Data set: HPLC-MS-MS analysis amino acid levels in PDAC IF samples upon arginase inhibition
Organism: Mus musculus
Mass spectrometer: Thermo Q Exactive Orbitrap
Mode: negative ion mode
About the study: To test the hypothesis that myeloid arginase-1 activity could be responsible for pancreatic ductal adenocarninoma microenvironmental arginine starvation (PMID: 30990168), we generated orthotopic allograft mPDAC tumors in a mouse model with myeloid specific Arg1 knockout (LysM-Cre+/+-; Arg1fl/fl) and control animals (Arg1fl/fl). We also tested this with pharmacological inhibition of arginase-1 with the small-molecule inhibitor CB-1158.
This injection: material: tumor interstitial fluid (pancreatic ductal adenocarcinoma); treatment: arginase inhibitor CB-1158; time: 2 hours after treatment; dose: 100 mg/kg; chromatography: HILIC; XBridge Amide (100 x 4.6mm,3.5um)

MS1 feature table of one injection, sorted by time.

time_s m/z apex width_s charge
693 270.7785 3.2e4 80 -
693 133.0202 2.6e4 12 -
693 155.0084 1.8e4 32 -
695 89.0479 7.2e4 32 -
695 132.9545 3.4e4 32 -
696 90.0279 6.7e5 6 -
696 175.0013 8.9e4 94 -
696 268.7789 3.1e4 64 -
696 398.0322 2.0e4 76 -
696 222.9680 1.9e4 46 -
698 119.0306 2.8e4 76 -
698 330.9560 2.7e4 61 -
700 60.0198 3.4e4 11 -
700 177.9491 2.2e4 38 -
700 132.9547 2.1e4 24 -
701 121.0313 3.7e4 24 -
701 418.0183 2.0e4 56 -
701 127.9988 1.9e4 15 -
701 285.2709 1.8e4 32 -
703 101.0244 9.1e5 43 -
703 74.0249 6.3e5 51 -
703 125.8999 5.3e4 22 -
706 90.0304 1.8e4 18 -
707 138.0856 1.1e5 6 -
708 138.0872 2.4e5 22 -
708 138.1116 6.9e4 9 -
710 138.0999 4.0e5 6 -
710 131.0905 1.6e5 7 -
710 138.1021 1.2e5 28 -
710 138.1036 6.7e4 25 -
711 154.0623 1.2e5 41 -
711 121.0136 2.8e4 12 -
711 144.0301 1.9e4 44 -
711 175.0379 1.7e4 10 -
713 138.1543 1.3e5 21 -
714 138.0991 4.7e5 28 1
714 196.0520 1.6e5 22 -
714 138.0855 1.6e5 21 -
714 296.0828 1.5e5 29 -
714 223.0711 6.2e4 29 -
714 229.0596 4.2e4 29 -
714 133.0194 4.0e4 34 -
714 89.0349 3.3e4 15 -
714 258.0522 3.3e4 34 -
714 132.0797 2.9e4 28 -
714 61.9899 2.6e4 27 -
714 219.0934 2.4e4 21 -
714 189.0410 2.2e4 16 -
714 184.0616 1.9e4 10 -
716 220.0966 7.5e5 29 -
716 236.0705 6.8e5 29 1
716 138.0494 1.6e5 19 -
716 212.0261 1.0e5 29 -
716 138.0759 1.0e5 25 -
716 135.0301 9.5e4 47 -
716 315.1504 8.0e4 26 -
716 321.1599 6.5e4 29 -
716 209.0303 6.0e4 132 -
716 138.1053 5.7e4 26 -
716 213.0857 4.2e4 25 -
716 124.9994 4.2e4 53 -
716 214.0236 3.9e4 22 -
716 258.1178 2.9e4 28 -
716 119.0395 2.6e4 13 -
716 397.1537 2.5e4 19 -
716 178.0862 2.3e4 32 -
716 137.7597 2.1e4 29 -
716 138.4290 2.0e4 25 -
716 126.0199 1.8e4 36 -
717 147.0300 3.9e5 146 -
717 195.0511 3.6e5 47 -
717 234.0813 2.5e5 32 -
717 299.1763 9.0e4 22 -
717 276.1284 7.2e4 26 -
717 114.9364 6.7e4 55 -
717 198.0492 5.8e4 25 -
717 354.1061 5.0e4 26 -
717 302.0998 3.3e4 38 -
717 235.0670 2.7e4 25 -
717 119.0729 2.4e4 27 -
717 150.0021 2.1e4 56 -
717 190.0358 1.9e4 10 -
719 137.0965 6.4e5 26 -
719 312.0589 1.7e5 26 1
719 189.1246 1.1e5 22 -
719 165.0406 8.6e4 49 -
719 192.0232 6.5e4 100 -
719 136.0871 3.9e4 16 -
719 174.0702 3.0e4 29 -
719 136.0932 2.9e4 28 -
719 334.0479 2.6e4 19 -
719 206.0809 2.3e4 15 -
719 257.1143 2.3e4 35 -
719 277.1942 2.3e4 21 -
719 185.0456 2.3e4 58 -
719 140.9855 2.1e4 13 -
719 151.0514 2.1e4 48 -
719 97.9747 1.8e4 15 -
720 119.0171 6.9e5 27 -
720 133.0092 3.6e4 9 -
